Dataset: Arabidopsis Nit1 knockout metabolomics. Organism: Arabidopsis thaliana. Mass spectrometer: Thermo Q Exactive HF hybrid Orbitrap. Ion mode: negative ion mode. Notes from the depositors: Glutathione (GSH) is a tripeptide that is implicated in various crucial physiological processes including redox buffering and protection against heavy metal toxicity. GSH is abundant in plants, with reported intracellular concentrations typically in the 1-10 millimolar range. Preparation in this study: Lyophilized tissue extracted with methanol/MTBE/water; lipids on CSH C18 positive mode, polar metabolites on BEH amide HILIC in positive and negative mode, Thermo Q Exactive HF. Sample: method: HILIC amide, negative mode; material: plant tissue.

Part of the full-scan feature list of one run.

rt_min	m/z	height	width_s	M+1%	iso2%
9.35	475.1310	7.1e5	3	16	-
9.35	537.1683	5.3e5	3	23	-
9.35	300.0493	4.3e5	7	10	-
9.35	507.1575	4.0e5	3	21	-
9.35	496.1793	3.8e5	2	24	-
9.35	570.1816	3.0e5	3	19	-
9.35	431.1048	2.1e5	3	20	-
9.36	377.0861	5.9e5	3	-	-
9.36	293.0450	3.4e5	3	18	-
9.36	455.1024	2.8e5	3	-	-
9.37	101.0239	5.5e5	2	-	-
9.37	133.0403	3.2e5	12	-	-
9.37	587.1718	2.4e5	3	25	-
9.37	275.0889	2.4e5	2	-	-
9.38	355.0889	2.1e5	3	19	-
9.39	154.0614	1.8e6	3	-	-
9.39	135.0480	1.2e6	3	-	-
9.39	96.9685	1.1e6	6	-	-
9.39	89.0232	4.9e5	4	-	-
9.39	133.0079	3.8e5	9	-	-
9.39	132.9868	2.2e5	3	-	-
9.41	131.0816	1.6e6	3	6	-
9.41	584.3247	3.5e5	2	23	45
9.41	174.1008	3.2e5	3	-	-
9.41	347.2165	3.0e5	2	-	-
9.41	356.1710	2.3e5	3	-	-
9.41	410.2123	2.1e5	2	-	-
9.42	135.0480	1.1e6	6	-	-
9.42	236.1001	8.6e5	3	9	22
9.42	217.0076	7.6e5	4	7	9
9.42	241.0919	3.1e5	3	-	-
9.42	299.0960	2.8e5	3	-	-
9.42	258.0822	2.5e5	3	-	-
9.42	250.0182	2.3e5	3	-	-
9.42	128.0343	2.5e6	43	-	-
9.42	96.9685	9.0e5	4	-	-
9.42	112.9847	4.9e5	3	-	-
9.42	132.9845	4.0e5	6	-	-
9.45	101.0235	4.3e5	4	-	-
9.46	566.1585	1.7e6	3	20	6
9.46	549.1683	1.3e6	2	25	8
9.48	154.0614	4.4e5	5	-	-
9.48	88.0392	4.3e5	8	-	-
9.48	133.0078	2.8e5	6	-	-
9.49	145.0973	1.5e6	2	6	-
9.49	133.0324	2.9e5	3	-	-
9.50	241.0120	1.2e6	2	6	-
9.50	207.0144	6.0e5	7	7	-
9.50	344.0006	2.7e5	4	-	-
9.50	192.0226	2.3e5	12	-	-
9.50	209.0300	2.2e5	7	-	-
9.50	89.0232	4.0e5	5	-	-
9.51	96.9684	7.3e5	6	-	-
9.51	334.1261	2.6e5	3	14	-
9.52	273.0385	6.9e5	2	7	-
9.53	131.0816	3.3e5	3	-	-
9.54	101.0233	5.0e5	3	-	-
9.54	89.0232	4.0e5	14	-	-
9.54	280.0289	2.7e5	11	-	-
9.54	133.0324	2.5e5	5	-	-
9.55	146.9650	3.5e6	7	-	-
9.55	133.0420	2.8e5	9	-	-
9.56	112.9845	6.4e5	9	-	-
9.59	112.9845	6.2e5	12	-	-
9.59	566.1585	2.8e5	3	24	-
9.59	250.0182	2.6e5	16	-	-
9.60	217.9916	1.1e6	18	-	-
9.60	88.0392	2.4e5	11	-	-
9.62	258.0387	1.6e6	3	6	2
9.62	96.9685	5.2e5	8	-	-
9.63	101.0235	4.2e5	3	-	-
9.64	276.9887	9.8e5	4	6	1
9.64	342.0882	6.7e5	4	-	-
9.65	387.1150	6.9e5	3	15	-
9.65	341.1093	2.4e5	3	19	-
9.66	404.1052	2.2e6	3	13	3
9.66	260.0891	4.8e5	3	9	-
9.67	536.1479	3.5e5	3	17	-
9.69	289.0334	5.6e5	4	8	-
9.69	254.0156	5.3e5	21	-	-
9.69	566.1585	3.1e5	3	22	-
9.69	419.1071	2.9e5	3	16	-
9.69	243.8994	1.2e6	6	-	-
9.69	245.8949	4.3e5	6	-	-
9.73	248.9220	3.1e5	19	-	-
9.74	422.0882	1.1e6	2	15	3
9.74	241.8990	2.9e5	6	-	-
9.74	302.1362	2.5e5	11	20	-
9.74	214.8798	2.4e5	7	-	-
9.75	101.0233	5.1e5	7	-	-
9.76	440.0664	2.7e5	3	15	-
9.76	244.8972	2.4e5	4	-	-
9.77	418.0845	1.4e6	3	15	4
9.77	325.0780	9.6e5	3	15	1
9.77	174.9554	3.0e5	24	-	-
9.77	112.9847	4.8e5	2	-	-
9.77	275.1253	2.1e5	2	-	-
9.78	305.0452	5.0e5	9	11	5
9.78	225.0040	3.5e5	22	-	-
9.78	522.0843	2.3e5	2	24	-
